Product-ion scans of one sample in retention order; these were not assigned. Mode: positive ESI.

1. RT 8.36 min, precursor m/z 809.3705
tall, 25-100%: [337.102, 495.253]
medium, 5-25%: [338.109, 496.255]

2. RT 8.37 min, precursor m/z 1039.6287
tall, 25-100%: [1039.632]
medium, 5-25%: [141.089, 221.116, 289.171, 319.259, 337.168, 411.359, 412.367, 506.355, 537.529, 543.344, 556.407, 582.281, 608.420, 649.342, 670.840, 921.913, 1037.471]

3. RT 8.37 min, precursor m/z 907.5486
tall, 25-100%: [907.544]
medium, 5-25%: [227.129, 367.843, 431.241, 473.325, 473.364, 479.728, 495.242, 565.268, 569.284, 591.317, 600.324, 646.455, 905.520]
short, 0-5%: [437.253, 496.260, 588.308, 707.593]

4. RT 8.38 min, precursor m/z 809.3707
tall, 25-100%: [495.254]
medium, 5-25%: [337.102, 393.189, 496.261]
short, 0-5%: [338.110, 439.186, 497.256]

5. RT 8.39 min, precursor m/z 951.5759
tall, 25-100%: [951.576]
medium, 5-25%: [133.084, 226.942, 328.141, 365.129, 574.341]
short, 0-5%: [111.088, 207.106, 211.086, 216.135, 273.239, 448.309, 461.306, 500.266, 511.337, 566.210, 776.286, 853.519]

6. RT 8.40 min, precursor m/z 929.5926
tall, 25-100%: [929.593]
medium, 5-25%: [133.087, 337.100, 615.428, 908.626, 909.611, 927.456, 927.567]
short, 0-5%: [89.059, 119.091, 152.124, 172.136, 227.124, 396.378, 555.345, 619.368, 863.537, 910.618]

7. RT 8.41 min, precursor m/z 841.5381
tall, 25-100%: [497.268, 841.540]
medium, 5-25%: [184.074, 338.099, 365.135, 369.301, 411.129, 425.207, 445.244, 487.248, 495.257, 498.269, 527.273, 820.564, 839.479]
short, 0-5%: [230.217, 496.266, 499.376]

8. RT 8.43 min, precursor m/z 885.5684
tall, 25-100%: [885.568]
medium, 5-25%: [246.232, 521.350, 533.364, 864.578]
short, 0-5%: [131.087, 146.093, 173.118, 213.068, 237.111, 241.150, 363.243, 365.155, 374.839, 379.852, 415.261, 507.266, 881.501]

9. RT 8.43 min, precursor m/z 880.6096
tall, 25-100%: [863.583, 864.588]
medium, 5-25%: [133.084, 177.113, 185.194, 229.216, 231.065, 273.241, 283.173, 309.187, 365.128, 415.251, 564.283, 565.309, 567.302, 591.349, 865.606, 877.569]

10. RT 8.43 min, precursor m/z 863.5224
tall, 25-100%: [863.525]
medium, 5-25%: [177.113, 299.295, 861.538]
short, 0-5%: [131.069, 175.099, 190.115, 209.122, 233.122, 269.179, 291.190, 417.305, 517.311, 520.373, 524.297, 551.308, 615.427, 677.964]

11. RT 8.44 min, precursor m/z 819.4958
tall, 25-100%: [819.496]
medium, 5-25%: [131.071, 149.058, 150.065, 190.095, 193.084, 209.119, 226.948, 300.907, 327.188, 365.132, 373.082, 377.830, 387.265, 401.242, 472.259, 522.262, 817.499]

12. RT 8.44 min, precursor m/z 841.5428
tall, 25-100%: [841.539]
medium, 5-25%: [133.093, 225.138, 247.829, 268.133, 329.983, 337.109, 365.133, 366.137, 367.114, 495.259, 496.263, 497.262, 499.295, 527.284, 592.359, 820.559, 838.554]

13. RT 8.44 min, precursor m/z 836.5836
tall, 25-100%: [365.140, 495.256, 819.561, 820.563, 833.528]
medium, 5-25%: [117.092, 141.162, 177.110, 185.191, 213.050, 229.210, 337.109, 366.131, 384.416, 491.318, 503.291, 639.558, 821.582]

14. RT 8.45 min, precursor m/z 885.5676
tall, 25-100%: [885.567]
medium, 5-25%: [477.339, 864.587]
short, 0-5%: [113.133, 221.133, 229.220, 295.182, 301.212, 323.087, 367.111, 368.901, 443.329, 445.530, 489.338, 551.311, 576.347, 615.427, 683.033]

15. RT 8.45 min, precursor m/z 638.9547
tall, 25-100%: [325.199, 337.104]
medium, 5-25%: [117.090, 159.139, 175.135, 233.172, 291.209, 292.220, 309.226, 326.161, 326.205, 338.109, 395.363, 411.357, 505.336, 637.429]
short, 0-5%: [116.083, 393.342]

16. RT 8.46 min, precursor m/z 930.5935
tall, 25-100%: [930.604]
medium, 5-25%: [149.059, 337.103, 361.196, 391.356, 445.303, 459.295, 477.335, 489.347, 533.366, 615.288, 616.279, 654.908, 795.611, 863.543, 927.453, 928.459, 928.654]

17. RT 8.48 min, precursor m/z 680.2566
tall, 25-100%: [337.103, 365.135]
medium, 5-25%: [338.106, 366.138, 677.229]

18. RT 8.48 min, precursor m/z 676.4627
tall, 25-100%: [337.103, 365.134]
medium, 5-25%: [366.136, 512.430, 514.411]
short, 0-5%: [338.102]

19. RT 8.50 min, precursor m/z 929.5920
tall, 25-100%: [929.593]
medium, 5-25%: [601.317, 908.615, 909.625]
short, 0-5%: [141.164, 177.109, 219.124, 267.183, 337.107, 337.207, 338.112, 496.043, 602.309, 615.276, 615.412, 926.590, 927.466, 927.590]

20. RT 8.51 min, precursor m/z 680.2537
tall, 25-100%: [337.105, 365.134]
medium, 5-25%: [338.109, 366.141]

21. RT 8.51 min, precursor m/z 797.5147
tall, 25-100%: [797.512]
medium, 5-25%: [217.103, 279.058, 323.087, 337.098, 401.291, 445.311, 481.274, 489.336, 601.309, 602.319, 795.475]
short, 0-5%: [272.207, 375.213, 480.264, 615.085, 776.535, 794.527]

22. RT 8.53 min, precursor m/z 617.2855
tall, 25-100%: [615.422, 617.280]
medium, 5-25%: [99.033, 111.078, 164.155, 167.136, 173.055, 181.125, 217.192, 261.258, 275.096, 335.199, 337.103, 343.230, 352.142, 489.158, 561.234, 562.251]

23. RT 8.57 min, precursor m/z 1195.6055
tall, 25-100%: [617.284, 618.286]
medium, 5-25%: [601.309, 619.285]
short, 0-5%: [602.316, 620.283]

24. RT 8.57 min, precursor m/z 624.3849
tall, 25-100%: [180.990, 262.994, 319.055]
medium, 5-25%: [199.000, 235.000, 237.047, 244.984, 263.996, 293.114, 296.231, 365.133, 393.127, 411.359, 412.366, 449.191, 523.265, 621.407, 622.409]

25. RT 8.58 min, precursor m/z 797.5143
tall, 25-100%: [481.277, 797.513]
medium, 5-25%: [337.102, 338.105, 482.279, 601.318]
short, 0-5%: [483.380]

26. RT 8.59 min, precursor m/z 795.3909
tall, 25-100%: [481.275, 482.279]
medium, 5-25%: [337.103, 338.113, 483.284, 483.380, 775.537]

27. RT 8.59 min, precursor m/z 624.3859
tall, 25-100%: [180.989, 199.004, 262.996, 319.060, 449.188]
medium, 5-25%: [187.134, 234.998, 237.052, 325.200, 329.260, 337.104, 375.124, 393.123, 393.349, 411.360, 412.369, 621.395, 622.415]

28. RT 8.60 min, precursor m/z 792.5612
tall, 25-100%: [337.105, 481.277]
medium, 5-25%: [273.237, 482.280, 775.543, 776.534]
short, 0-5%: [777.537, 790.482]

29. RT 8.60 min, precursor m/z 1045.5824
tall, 25-100%: [601.310, 602.314]
medium, 5-25%: [157.119, 467.263, 580.340, 603.316]
short, 0-5%: [91.054, 115.077, 291.220, 425.210, 456.551, 471.333, 477.518, 488.348, 601.897, 672.859, 748.109, 1043.651]

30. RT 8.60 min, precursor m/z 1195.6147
tall, 25-100%: [601.317, 617.298, 618.296]
medium, 5-25%: [95.045, 175.095, 183.102, 321.170, 419.690, 429.365, 482.273, 600.337, 602.341, 617.418, 619.301, 628.568, 922.438, 988.517, 1193.658]

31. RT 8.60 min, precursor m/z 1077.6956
tall, 25-100%: [601.310, 602.317]
medium, 5-25%: [499.374, 1075.707]
short, 0-5%: [613.392, 617.287]

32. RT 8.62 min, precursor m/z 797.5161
tall, 25-100%: [337.106, 481.276, 797.517]
medium, 5-25%: [323.088, 338.113, 411.363, 445.311, 480.258, 482.277, 483.273, 483.386]
short, 0-5%: [117.069, 274.249, 313.214, 730.502, 776.529, 794.511, 795.553]

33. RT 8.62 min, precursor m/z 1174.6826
tall, 25-100%: [579.330, 601.312]
medium, 5-25%: [505.258, 580.331, 602.308, 1171.797]
short, 0-5%: [518.906]

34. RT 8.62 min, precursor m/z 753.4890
tall, 25-100%: [753.489]
medium, 5-25%: [132.100, 133.103, 178.122, 180.991, 216.920, 237.105, 337.102, 365.132, 367.117, 394.209, 409.288, 427.275, 445.308, 479.262, 481.281, 750.507, 751.539]

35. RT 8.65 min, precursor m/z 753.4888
tall, 25-100%: [337.102, 753.487]
medium, 5-25%: [134.086, 323.082, 383.274, 409.291, 435.217, 436.220, 438.361, 525.273, 537.334]
short, 0-5%: [160.132, 229.207, 283.289, 384.274, 515.291, 721.429, 751.440]

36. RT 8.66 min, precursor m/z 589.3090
tall, 25-100%: [265.116, 295.151, 379.206, 533.252, 589.315]
medium, 5-25%: [143.035, 149.131, 209.058, 227.093, 291.150, 301.163, 309.054, 337.108, 397.214, 411.358, 412.367, 586.438, 587.419]

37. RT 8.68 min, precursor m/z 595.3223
tall, 25-100%: [180.989, 262.993, 319.057]
medium, 5-25%: [99.008, 155.067, 162.980, 183.006, 199.000, 216.988, 218.998, 234.996, 237.050, 244.982, 251.120, 263.998, 281.000, 449.188, 505.253]

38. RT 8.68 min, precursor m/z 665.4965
tall, 25-100%: [175.136, 233.171, 325.200, 337.102, 365.133, 366.136]
medium, 5-25%: [115.074, 117.092, 181.084, 291.220, 349.255, 353.078, 390.252, 484.439, 505.358, 563.379, 650.598, 663.432]

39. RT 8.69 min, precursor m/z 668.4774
tall, 25-100%: [117.088, 175.131, 283.261, 291.216, 325.196, 365.134, 665.438, 666.441]
medium, 5-25%: [115.076, 215.168, 233.178, 283.233, 337.103, 366.146, 389.249, 425.302, 429.280, 666.610]

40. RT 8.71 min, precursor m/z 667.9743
tall, 25-100%: [117.091, 175.132, 233.173, 325.203, 365.139, 366.134, 665.432, 666.435]
medium, 5-25%: [137.102, 215.161, 234.179, 283.262, 284.265, 291.219, 326.203, 349.252, 465.356, 487.327]

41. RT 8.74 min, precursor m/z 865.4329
tall, 25-100%: [551.318, 552.323]
medium, 5-25%: [553.330, 863.523]

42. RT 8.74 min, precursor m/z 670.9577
tall, 25-100%: [117.091, 175.133, 389.254, 447.298, 505.334, 563.373, 670.951]
medium, 5-25%: [255.151, 276.928, 292.217, 326.203, 331.204, 365.135, 512.432, 551.316, 621.406, 669.393, 669.449]

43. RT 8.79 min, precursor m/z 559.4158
tall, 25-100%: [559.420]
medium, 5-25%: [153.088, 209.153, 227.162]
short, 0-5%: [90.975, 107.084, 152.119, 176.153, 201.148, 210.159, 219.134, 251.132, 280.172, 293.133, 347.261, 397.321, 443.320, 504.234]

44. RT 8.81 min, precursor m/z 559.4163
tall, 25-100%: [209.157, 559.418]
medium, 5-25%: [99.041, 125.002, 135.123, 149.058, 151.110, 207.134, 220.169, 223.061, 235.128, 265.145, 337.107, 357.049, 364.704, 365.275, 513.288, 557.371]

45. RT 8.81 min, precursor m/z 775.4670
tall, 25-100%: [775.466]
medium, 5-25%: [113.131, 173.030, 175.149, 177.114, 184.070, 278.244, 279.230, 300.286, 310.233, 337.101, 365.138, 398.734, 461.317, 560.510, 578.505, 596.483, 773.523]

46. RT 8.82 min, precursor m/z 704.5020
tall, 25-100%: [365.135, 687.476, 701.479, 702.484]
medium, 5-25%: [163.072, 273.187, 279.121, 309.219, 337.100, 366.135, 445.277, 616.385, 688.490, 701.542]
short, 0-5%: [233.171, 293.198, 483.351, 704.501]

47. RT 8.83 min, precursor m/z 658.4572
tall, 25-100%: [658.457]
medium, 5-25%: [133.087, 643.455]
short, 0-5%: [83.089, 85.029, 97.102, 98.097, 189.165, 207.133, 304.175, 310.280, 312.288, 313.021, 313.219, 385.252, 401.396, 505.400, 655.454]

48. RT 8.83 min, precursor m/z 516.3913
tall, 25-100%: [248.125, 516.394]
medium, 5-25%: [94.075, 163.108, 173.129, 187.108, 199.020, 214.216, 217.168, 231.133, 240.270, 254.183, 261.105, 289.183, 382.276, 405.228, 513.350, 514.348]

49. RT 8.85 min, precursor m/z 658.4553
tall, 25-100%: [658.458]
medium, 5-25%: [117.094, 133.084, 164.916, 206.189, 231.057, 311.289, 312.292, 327.246, 333.156, 347.220, 411.320, 655.450, 656.462]
short, 0-5%: [135.114, 177.113, 261.222, 310.276]

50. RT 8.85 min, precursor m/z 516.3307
tall, 25-100%: [248.135, 266.138, 344.182, 404.199, 516.326]
medium, 5-25%: [119.054, 133.103, 135.113, 163.077, 190.130, 211.060, 264.157, 371.250, 400.252, 456.304, 458.288, 513.366, 514.528]

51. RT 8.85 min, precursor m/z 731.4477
tall, 25-100%: [731.444]
medium, 5-25%: [135.116, 173.121, 227.122, 276.232, 315.132, 337.103, 365.145, 554.436, 729.454]
short, 0-5%: [133.087, 139.077, 251.162, 273.221, 307.262, 389.307, 415.244, 729.516]

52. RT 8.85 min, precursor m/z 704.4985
tall, 25-100%: [365.133, 366.138, 687.482]
medium, 5-25%: [115.075, 118.097, 149.057, 337.105, 367.247, 389.245, 407.309, 415.241, 424.134, 621.403, 688.486, 689.485, 701.431, 701.484, 702.489]

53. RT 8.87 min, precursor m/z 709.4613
tall, 25-100%: [365.135, 709.464]
medium, 5-25%: [279.063, 295.227, 337.100, 357.258, 366.136, 367.139, 706.385, 707.484]
short, 0-5%: [419.215]

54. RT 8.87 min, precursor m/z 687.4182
tall, 25-100%: [687.420]
medium, 5-25%: [685.451]
short, 0-5%: [133.109, 147.122, 149.062, 161.138, 199.146, 250.050, 254.151, 277.181, 323.071, 338.104, 339.080, 361.234, 366.132, 379.242, 643.433, 684.459]

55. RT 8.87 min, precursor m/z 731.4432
tall, 25-100%: [731.444]
medium, 5-25%: [177.050, 297.177, 297.279, 337.109, 365.136, 383.249, 415.229, 543.352, 687.439, 728.472, 729.452]
short, 0-5%: [96.090, 199.146, 227.129, 310.282, 331.120, 499.342]

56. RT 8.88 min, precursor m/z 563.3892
tall, 25-100%: [165.088, 207.134, 309.278]
medium, 5-25%: [125.058, 166.093, 177.106, 207.097, 215.127, 238.116, 249.146, 251.124, 267.155, 309.191, 325.193, 443.202, 561.360, 561.408, 563.383]

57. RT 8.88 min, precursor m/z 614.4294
tall, 25-100%: [614.430]
medium, 5-25%: [171.064, 193.123, 337.102, 599.420]
short, 0-5%: [211.099, 225.075, 232.215, 283.164, 317.169, 319.111, 319.188, 327.189, 338.109, 395.367, 407.253, 612.385, 612.913]

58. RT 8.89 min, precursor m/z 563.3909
tall, 25-100%: [207.135, 309.277]
medium, 5-25%: [165.088, 207.100, 208.101, 208.138, 249.148, 251.125, 255.228, 266.150, 267.158, 310.281]
short, 0-5%: [151.119, 561.408]

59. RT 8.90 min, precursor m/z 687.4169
tall, 25-100%: [687.416]
medium, 5-25%: [117.089, 189.110, 297.277, 685.464]
short, 0-5%: [111.041, 175.136, 291.118, 311.291, 319.004, 337.109, 359.194, 371.147, 389.160, 419.315, 497.227, 519.376, 685.419]

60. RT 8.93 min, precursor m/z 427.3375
tall, 25-100%: [427.338]
medium, 5-25%: [95.086, 97.104, 109.098, 122.106, 135.078, 135.115, 147.115, 162.134, 167.094, 171.116, 175.152, 178.185, 192.113, 194.118, 200.151, 203.137, 213.164]

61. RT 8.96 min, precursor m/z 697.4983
tall, 25-100%: [117.091, 157.122, 175.132, 233.174, 291.214, 349.056, 389.248, 423.126, 447.292, 505.331, 621.424]
medium, 5-25%: [115.074, 186.124, 215.144, 349.254, 367.067, 563.377, 679.452]

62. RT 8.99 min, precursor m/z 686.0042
tall, 25-100%: [117.091, 133.086, 175.136, 234.176, 243.118, 251.193, 337.058, 337.101, 347.124, 366.346, 367.069, 369.074, 389.250, 467.200, 608.438, 683.438, 684.367, 684.480]

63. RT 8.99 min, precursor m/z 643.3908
tall, 25-100%: [643.392]
medium, 5-25%: [223.019, 227.122, 267.011, 295.009, 313.026, 331.029, 338.104]
short, 0-5%: [137.094, 147.115, 211.024, 277.099, 309.289, 311.006, 325.200, 365.139, 415.175, 641.448]

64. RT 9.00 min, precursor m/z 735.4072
tall, 25-100%: [337.103]
medium, 5-25%: [338.099, 421.280, 731.443, 732.460, 733.453]
short, 0-5%: [275.222, 339.106, 735.398]

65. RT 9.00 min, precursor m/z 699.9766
tall, 25-100%: [117.092, 175.132, 215.148, 255.152, 367.067, 389.248, 447.299, 479.197, 481.207, 505.336, 563.388, 679.453, 699.980]
medium, 5-25%: [369.081, 371.240, 423.128, 425.148, 696.992]

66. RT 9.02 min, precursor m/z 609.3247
tall, 25-100%: [327.225]
medium, 5-25%: [213.161, 215.178, 309.280, 310.282, 328.229, 360.265, 395.365, 396.376, 413.368, 414.378, 479.258, 497.198, 498.208, 553.262, 607.389, 607.434, 609.323]

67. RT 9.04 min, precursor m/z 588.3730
tall, 25-100%: [209.007, 237.002, 255.013]
medium, 5-25%: [165.016, 190.998, 238.005, 311.074]
short, 0-5%: [256.015]

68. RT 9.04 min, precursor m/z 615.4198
tall, 25-100%: [319.188, 337.100, 615.421]
medium, 5-25%: [133.084, 141.166, 210.127, 234.125, 236.999, 255.017, 317.172, 318.172, 321.229, 336.234, 341.088, 369.148, 457.333, 613.363, 613.432]

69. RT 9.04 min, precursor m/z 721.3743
tall, 25-100%: [337.100, 721.375]
medium, 5-25%: [89.058, 148.090, 175.082, 183.109, 245.187, 251.078, 336.205, 338.103, 365.133, 523.304, 563.400, 647.305, 665.328, 701.496, 718.459, 719.447]

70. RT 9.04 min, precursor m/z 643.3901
tall, 25-100%: [267.012, 643.387]
medium, 5-25%: [227.131, 285.026, 297.277, 313.021, 337.105, 365.134, 369.079, 641.429]
short, 0-5%: [123.082, 189.110, 205.083, 221.138, 248.999, 315.244, 366.134, 447.316]

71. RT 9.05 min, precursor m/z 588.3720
tall, 25-100%: [190.996, 209.008, 237.002, 255.013, 311.075]
medium, 5-25%: [165.015, 210.015, 227.017, 238.006, 256.018, 305.245]
short, 0-5%: [219.139, 239.007, 271.007, 429.300]

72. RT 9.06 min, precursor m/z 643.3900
tall, 25-100%: [267.014, 337.107, 365.136, 643.389]
medium, 5-25%: [87.046, 121.105, 249.001, 287.278, 297.282, 313.017, 323.071, 325.198, 327.203, 337.153, 369.073, 387.260, 641.400, 641.451]

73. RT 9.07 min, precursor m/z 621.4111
tall, 25-100%: [337.102, 338.109, 621.414]
medium, 5-25%: [146.984, 184.075, 193.010, 211.021, 213.038, 239.020, 249.075, 267.085, 279.068, 295.078, 313.236, 341.085, 357.260, 365.142, 619.453]

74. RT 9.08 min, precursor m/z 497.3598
tall, 25-100%: [381.275, 495.346, 495.367, 497.364]
medium, 5-25%: [93.071, 122.069, 123.076, 135.117, 149.187, 159.121, 293.175, 307.193, 333.255, 382.276, 395.294, 417.288, 422.260, 494.350]

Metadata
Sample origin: Homo sapiens
Mass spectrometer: maXis
Study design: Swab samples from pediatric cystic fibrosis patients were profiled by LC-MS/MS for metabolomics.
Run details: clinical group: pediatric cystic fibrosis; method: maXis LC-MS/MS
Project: Pediatric CF samples
Accession: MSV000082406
